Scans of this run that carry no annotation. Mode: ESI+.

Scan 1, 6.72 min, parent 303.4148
285.239=100%; 229.212=27%; 286.245=22%; 211.206=20%; 222.134=18%; 110.111=16%; 301.124=16%; 283.160=15%; 265.153=15%; 111.121=14%; 232.043=14%; 256.103=14%; 113.131=13%; 165.087=13%

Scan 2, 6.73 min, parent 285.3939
283.156=100%; 231.143=99%; 202.106=58%; 268.179=52%; 189.169=49%; 88.916=48%; 229.209=47%; 93.009=46%; 227.996=46%; 239.230=45%; 125.100=43%; 265.148=41%; 165.161=40%; 90.888=39%

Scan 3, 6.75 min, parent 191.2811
174.136=100%; 121.103=83%; 135.118=81%; 107.081=60%; 110.855=60%; 128.993=37%

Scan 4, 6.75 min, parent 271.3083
135.000=100%; 225.190=60%; 229.221=56%; 228.201=54%; 176.967=46%; 97.097=45%; 174.094=45%; 269.159=45%; 189.158=44%; 209.188=44%; 210.191=44%; 192.183=42%; 227.192=40%; 213.135=35%

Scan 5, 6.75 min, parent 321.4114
319.225=100%; 220.122=61%; 157.010=57%; 140.996=43%; 161.963=41%; 318.939=41%; 166.905=39%; 151.003=39%; 212.032=39%; 281.142=39%; 319.138=39%; 127.005=38%; 217.042=37%; 195.024=36%

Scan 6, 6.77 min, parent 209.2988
191.181=100%; 175.143=40%; 196.927=37%; 105.000=30%; 111.115=30%; 169.012=10%

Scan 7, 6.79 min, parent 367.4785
365.136=100%; 311.181=70%; 270.074=54%; 217.186=53%; 327.093=53%; 365.263=53%; 324.332=50%; 257.069=46%; 331.231=46%; 294.202=45%; 243.795=43%; 299.024=43%; 187.066=42%; 311.205=36%

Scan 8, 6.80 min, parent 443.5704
425.324=100%; 309.274=97%; 259.176=83%; 391.237=83%; 373.239=75%; 196.026=74%; 235.161=68%; 281.770=68%; 136.076=67%; 262.196=67%; 265.243=67%; 349.019=64%; 405.278=63%; 408.380=62%

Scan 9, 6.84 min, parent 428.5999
311.293=100%; 312.296=17%; 385.178=14%; 328.231=11%; 389.221=11%; 162.019=11%; 317.201=11%; 351.279=11%; 426.265=11%; 391.080=10%; 256.122=10%; 100.994=10%; 394.281=10%; 249.837=10%

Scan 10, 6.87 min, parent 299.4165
297.238=100%; 283.274=20%; 133.093=19%; 281.252=19%; 151.147=19%; 139.107=18%; 130.996=17%; 109.107=17%; 95.086=17%; 154.070=16%; 165.123=16%; 261.242=16%; 264.229=15%; 199.122=14%

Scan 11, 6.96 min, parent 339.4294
171.133=100%; 337.248=82%; 241.214=80%; 230.133=79%; 293.139=77%; 193.153=72%; 131.001=70%; 237.223=70%; 199.049=69%; 200.134=64%; 281.176=64%; 293.212=64%; 316.656=61%; 295.210=59%

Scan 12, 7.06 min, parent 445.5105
443.331=100%; 256.233=31%; 443.773=30%; 255.230=27%; 443.260=25%; 442.386=23%; 325.313=23%; 337.201=20%; 377.227=19%; 368.708=17%; 316.778=17%; 442.352=16%; 133.085=16%; 410.307=15%

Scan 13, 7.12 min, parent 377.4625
354.728=100%; 290.132=98%; 195.117=91%; 234.821=85%; 374.726=85%; 217.014=83%; 375.223=83%; 375.249=79%; 287.235=75%; 351.315=75%; 359.251=75%; 322.040=72%; 315.235=70%; 375.119=62%

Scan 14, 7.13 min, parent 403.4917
325.267=100%; 401.382=56%; 391.731=42%; 270.189=40%; 252.241=39%; 362.232=38%; 223.044=37%; 384.101=37%; 313.271=35%; 317.245=35%; 400.961=34%; 219.071=32%; 270.978=32%; 400.399=31%

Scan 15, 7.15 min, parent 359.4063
227.197=100%; 237.144=81%; 347.195=78%; 310.183=73%; 223.178=70%; 295.205=67%; 285.276=66%; 355.231=66%; 301.204=65%; 233.223=61%; 341.314=61%; 179.978=58%; 191.171=57%; 153.021=53%

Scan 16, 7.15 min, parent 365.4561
363.242=100%; 172.973=46%; 140.994=44%; 363.150=44%; 193.118=41%; 303.273=41%; 350.341=38%; 279.159=37%; 231.095=35%; 116.970=34%; 151.112=33%; 285.129=31%; 186.012=29%; 307.194=29%

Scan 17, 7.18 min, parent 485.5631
351.088=100%; 427.196=100%; 469.315=98%; 349.267=95%; 374.249=89%; 295.157=87%; 231.177=83%; 161.153=78%; 137.135=76%; 322.234=76%; 255.243=75%; 367.101=75%; 445.383=75%; 415.248=70%

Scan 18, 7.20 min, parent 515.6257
499.358=100%; 229.211=73%; 173.023=71%; 349.252=66%; 267.164=64%; 348.762=64%; 513.351=63%; 213.846=62%; 405.245=60%; 167.107=59%; 341.311=59%; 412.479=59%; 457.342=58%; 274.126=56%

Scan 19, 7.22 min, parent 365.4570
363.291=100%; 326.165=89%; 170.151=86%; 133.081=77%; 332.861=75%; 170.990=72%; 163.035=70%; 285.135=69%; 333.199=69%; 123.891=66%; 273.175=64%; 311.106=64%; 156.972=61%; 168.086=59%

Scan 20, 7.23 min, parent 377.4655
112.028=100%; 326.204=100%; 355.149=95%; 293.117=89%; 363.295=86%; 227.041=81%; 255.265=79%; 356.245=77%; 159.113=75%; 281.094=75%; 250.872=74%; 167.002=72%; 331.874=72%; 255.132=70%

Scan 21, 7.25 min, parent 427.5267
148.984=100%; 273.027=96%; 351.301=96%; 298.269=94%; 347.308=93%; 265.092=80%; 177.051=78%; 373.280=78%; 417.192=70%; 331.215=69%; 311.285=67%; 355.276=67%; 425.281=67%; 137.088=61%

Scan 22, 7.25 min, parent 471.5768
107.113=100%; 139.125=98%; 221.088=98%; 381.241=91%; 177.003=87%; 151.095=85%; 391.342=85%; 143.086=81%; 263.204=81%; 179.063=78%; 469.330=78%; 417.269=76%; 249.185=72%; 317.182=72%

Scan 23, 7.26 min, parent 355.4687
338.341=100%; 264.239=43%; 245.224=39%; 163.144=36%; 263.238=30%; 133.100=26%; 188.854=26%; 338.390=26%; 137.132=25%; 162.132=24%; 122.101=23%; 185.188=23%; 313.299=22%; 265.244=21%

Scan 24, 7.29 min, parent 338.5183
299.232=100%; 270.213=97%; 295.680=95%; 336.280=92%; 226.216=90%; 212.199=85%; 167.110=82%; 171.175=75%; 303.311=75%; 322.316=73%; 254.252=72%; 279.204=68%; 322.288=67%; 153.085=60%

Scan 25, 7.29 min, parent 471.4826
384.192=100%; 432.249=94%; 469.400=87%; 153.021=85%; 369.240=84%; 469.268=80%; 442.402=75%; 316.038=74%; 402.202=74%; 332.941=71%; 161.132=70%; 379.206=70%; 243.144=67%; 154.984=65%

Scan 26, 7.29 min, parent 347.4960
151.095=100%; 345.235=98%; 239.232=67%; 255.065=66%; 345.074=63%; 295.205=55%; 240.234=54%; 209.187=52%; 313.274=51%; 327.276=51%; 253.716=49%; 133.085=48%; 95.083=45%; 149.008=42%

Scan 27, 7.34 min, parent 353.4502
338.339=100%; 141.127=31%; 321.314=29%; 295.276=24%; 172.075=24%; 234.249=22%; 350.768=21%; 188.999=20%; 232.261=20%; 296.202=19%; 148.868=19%; 191.103=19%; 350.742=19%; 333.276=18%

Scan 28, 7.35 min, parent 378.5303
214.945=100%; 316.160=100%; 293.180=97%; 134.058=88%; 337.174=84%; 376.247=83%; 299.154=81%; 311.183=81%; 329.190=74%; 375.252=74%; 123.113=69%; 351.216=69%; 271.242=60%; 122.095=59%

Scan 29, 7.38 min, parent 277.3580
235.005=100%; 275.113=95%; 223.174=86%; 240.124=82%; 135.076=73%; 233.066=66%; 237.118=57%; 275.156=48%

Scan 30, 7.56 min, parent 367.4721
365.143=100%; 328.225=92%; 317.218=61%; 346.231=57%; 181.016=56%; 191.096=55%; 324.240=53%; 159.119=52%; 319.183=51%; 98.986=49%; 189.997=49%; 81.006=48%; 169.041=48%; 301.200=48%

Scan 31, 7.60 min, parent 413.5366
191.222=100%; 133.077=96%; 175.019=96%; 411.739=94%; 253.047=85%; 307.301=85%; 350.375=83%; 357.732=77%; 411.359=77%; 135.010=75%; 359.684=74%; 131.075=72%; 173.103=72%; 314.758=72%

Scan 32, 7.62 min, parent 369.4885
367.280=100%; 367.248=32%; 348.760=27%; 364.827=27%; 360.296=26%; 326.147=25%; 349.106=22%; 366.798=21%; 288.274=21%; 224.749=20%; 333.201=20%; 275.814=19%; 313.214=19%; 269.264=18%

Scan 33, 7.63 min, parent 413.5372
411.239=100%; 396.170=64%; 283.259=59%; 112.990=53%; 285.273=53%; 345.202=51%; 96.985=49%; 225.095=49%; 303.202=48%; 375.381=48%; 411.313=48%; 411.067=47%; 225.137=44%; 99.037=43%

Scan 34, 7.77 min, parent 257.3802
236.264=100%; 154.163=98%; 239.265=93%; 255.297=92%; 103.121=90%; 159.099=84%; 197.192=74%; 173.041=67%; 117.146=62%; 97.106=52%; 189.793=51%; 143.167=46%; 129.954=36%; 146.159=36%

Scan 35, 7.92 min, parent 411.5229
373.206=100%; 409.276=86%; 324.814=82%; 135.006=80%; 297.181=80%; 368.184=79%; 159.110=73%; 231.207=73%; 325.252=73%; 119.082=71%; 195.916=71%; 370.145=71%; 345.234=68%; 273.253=66%

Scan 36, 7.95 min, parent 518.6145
311.295=100%; 196.097=74%; 515.409=73%; 149.132=70%; 507.353=69%; 323.303=68%; 239.131=64%; 395.245=58%; 365.280=56%; 394.126=56%; 517.066=55%; 309.189=54%; 500.403=54%; 229.974=53%

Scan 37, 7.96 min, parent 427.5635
330.733=100%; 411.356=98%; 145.102=84%; 246.719=82%; 253.199=79%; 313.208=74%; 230.194=69%; 378.793=69%; 155.058=66%; 255.077=64%; 384.195=64%; 425.276=61%; 138.925=56%; 134.046=54%

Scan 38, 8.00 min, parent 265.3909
247.242=100%; 248.244=62%; 123.116=42%; 151.144=42%; 165.163=38%; 125.134=36%; 168.143=36%; 153.121=36%; 228.134=36%; 191.174=35%; 248.140=34%; 121.099=32%; 98.983=31%; 95.084=30%

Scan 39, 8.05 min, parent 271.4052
181.155=100%; 269.224=96%; 139.112=85%; 187.161=85%; 143.083=83%; 170.953=83%; 95.080=81%; 149.961=74%; 157.121=72%; 167.150=72%; 184.881=63%; 213.188=63%; 269.140=61%; 149.134=59%

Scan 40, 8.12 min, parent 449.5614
381.298=100%; 382.304=75%; 383.305=61%; 447.272=61%; 126.006=58%; 393.295=58%; 447.299=58%; 315.016=57%; 447.415=57%; 446.683=55%; 311.066=54%; 441.538=48%; 447.377=48%; 135.017=46%

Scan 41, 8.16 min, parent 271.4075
94.963=100%; 135.035=97%; 144.137=91%; 125.119=76%; 269.234=76%; 129.117=72%; 131.135=67%; 171.113=67%; 97.124=64%; 103.097=57%; 173.194=53%; 201.227=47%

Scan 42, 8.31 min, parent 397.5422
161.173=100%; 357.208=73%; 373.287=70%; 358.443=65%; 353.232=56%; 308.371=54%; 247.076=52%; 269.108=49%; 339.823=43%; 334.816=41%; 377.420=41%; 395.262=40%; 395.179=35%; 219.234=29%

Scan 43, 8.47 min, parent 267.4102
205.199=100%; 265.142=96%; 192.002=92%; 191.955=73%; 95.086=67%; 265.168=60%; 122.893=35%

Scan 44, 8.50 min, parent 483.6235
481.266=100%; 265.255=86%; 480.840=85%; 443.315=82%; 435.362=75%; 275.892=74%; 464.313=69%; 399.876=68%; 427.345=65%; 261.835=63%; 351.149=63%; 285.247=62%; 255.098=60%; 468.417=60%

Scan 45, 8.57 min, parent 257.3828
229.215=100%; 230.221=38%; 130.992=27%; 145.123=27%; 154.132=22%; 227.919=21%; 239.108=21%; 93.862=20%; 229.119=19%; 227.007=18%; 113.062=18%; 199.117=17%; 247.224=17%; 136.833=16%

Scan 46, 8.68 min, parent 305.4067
303.111=100%; 266.004=54%; 227.186=47%; 302.117=38%

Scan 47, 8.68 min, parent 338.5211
321.316=100%; 139.114=38%; 297.017=38%; 142.122=37%; 303.299=35%; 111.080=34%; 93.067=34%; 123.118=32%; 111.116=32%; 207.178=32%; 223.203=31%; 336.179=31%; 221.124=30%; 135.123=29%

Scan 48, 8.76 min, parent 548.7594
546.388=100%; 449.318=66%; 347.252=59%; 280.255=57%; 534.435=54%; 537.462=54%; 545.383=54%; 285.257=50%; 157.010=49%; 482.845=49%; 479.266=47%; 546.359=47%; 135.003=46%; 401.186=45%

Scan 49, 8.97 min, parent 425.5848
384.198=100%; 112.034=95%; 135.003=86%; 196.024=86%; 265.085=86%; 423.374=84%; 380.960=82%; 423.259=80%; 141.062=79%; 378.800=79%; 407.364=75%; 423.440=75%; 359.031=70%; 379.978=66%

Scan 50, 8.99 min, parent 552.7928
314.267=100%; 280.265=62%; 298.275=58%; 535.497=54%; 263.234=54%; 210.113=53%; 269.250=46%; 527.952=44%; 191.110=42%; 281.714=42%; 281.261=39%; 315.273=39%; 536.458=38%; 232.129=38%

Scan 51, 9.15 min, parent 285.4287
257.244=100%; 103.076=28%; 258.249=26%; 275.255=25%; 130.995=17%; 157.124=17%; 181.154=16%; 167.001=15%; 177.164=15%; 217.117=14%; 125.092=13%; 135.117=13%; 159.022=13%; 207.005=13%

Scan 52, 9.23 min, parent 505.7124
437.234=100%; 313.310=87%; 459.227=83%; 260.941=70%; 141.178=55%; 113.134=53%; 265.958=53%; 175.131=51%; 256.272=50%; 503.318=50%; 314.310=49%; 216.923=46%; 315.005=45%; 93.123=43%

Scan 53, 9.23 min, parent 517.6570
233.113=100%; 135.001=88%; 226.951=62%; 313.263=56%; 315.000=56%; 451.123=51%; 449.248=48%; 270.971=46%; 158.961=45%; 277.141=41%; 264.933=40%; 515.311=40%; 515.350=40%; 335.023=37%

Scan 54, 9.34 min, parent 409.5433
271.036=100%; 135.034=78%; 340.252=50%; 371.245=48%; 284.967=47%; 339.115=47%; 407.429=47%; 263.121=45%; 328.704=44%; 376.407=44%; 75.957=41%; 288.340=41%; 321.317=38%; 331.235=36%

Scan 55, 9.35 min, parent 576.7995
95.110=100%; 574.545=98%; 269.979=93%; 353.067=90%; 296.294=87%; 135.032=79%; 574.803=79%; 283.324=77%; 574.502=77%; 507.969=74%; 271.046=72%; 574.617=67%; 556.140=66%; 348.045=64%

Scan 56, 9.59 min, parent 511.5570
142.938=100%; 143.941=19%; 226.953=9%; 119.087=9%; 144.941=8%; 508.348=8%; 136.117=7%; 396.160=7%; 122.090=7%; 187.948=7%; 395.230=7%; 507.313=7%; 389.056=6%; 269.090=6%

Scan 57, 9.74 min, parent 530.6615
528.680=100%; 511.537=85%; 361.301=72%; 361.683=72%; 528.647=70%; 393.118=69%; 512.543=66%; 528.658=59%; 459.482=58%; 395.262=54%; 527.510=54%; 527.696=53%; 220.029=50%; 465.129=50%

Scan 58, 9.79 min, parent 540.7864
270.979=100%; 523.488=59%; 226.946=56%; 504.472=44%; 406.949=40%; 522.546=39%; 135.000=36%; 493.470=34%; 238.255=33%; 474.950=32%; 250.245=30%; 476.475=30%; 537.344=30%; 395.732=29%

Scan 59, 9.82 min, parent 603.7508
601.438=100%; 559.016=73%; 136.010=72%; 600.388=65%; 243.949=64%; 571.372=64%; 465.930=63%; 559.868=60%; 601.355=59%; 317.165=57%; 333.195=57%; 515.361=57%; 464.904=55%; 129.982=53%

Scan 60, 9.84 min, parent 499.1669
226.947=100%; 294.947=57%; 392.732=32%; 496.306=30%; 362.918=30%; 463.770=30%; 395.145=26%; 326.994=24%; 150.995=24%; 497.239=24%; 468.126=23%; 497.308=23%; 430.322=22%; 359.217=21%

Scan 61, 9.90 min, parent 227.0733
158.963=100%; 107.850=74%; 158.096=68%; 185.108=64%; 170.110=63%; 173.123=63%; 145.957=60%; 225.157=60%; 170.079=59%; 183.092=59%; 107.073=53%; 197.099=52%; 209.176=52%; 212.023=52%

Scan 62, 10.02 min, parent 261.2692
259.089=100%; 107.967=27%

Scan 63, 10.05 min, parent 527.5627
115.080=100%; 367.322=88%; 407.322=88%; 511.286=85%; 358.155=78%; 387.142=76%; 511.367=66%; 525.259=61%; 158.908=59%; 308.909=46%; 513.908=46%; 407.402=15%

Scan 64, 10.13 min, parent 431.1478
226.950=100%; 158.962=13%; 298.887=11%; 252.946=10%; 397.247=10%; 316.933=9%; 174.056=9%; 429.315=9%; 200.789=9%; 271.974=9%; 294.937=9%; 228.952=8%; 365.210=8%; 226.993=8%

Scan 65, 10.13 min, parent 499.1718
226.949=100%; 496.328=41%; 404.734=36%; 158.962=32%; 157.092=31%; 265.964=29%; 496.810=29%; 294.938=28%; 373.082=28%; 198.946=23%; 229.952=22%; 481.483=22%; 362.915=21%; 376.086=18%

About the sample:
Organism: Homo sapiens
MS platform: maXis
Material: skin swab
Method: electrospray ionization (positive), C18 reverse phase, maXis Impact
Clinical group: healthy
Extract: ethanol-water (1:1)
Study: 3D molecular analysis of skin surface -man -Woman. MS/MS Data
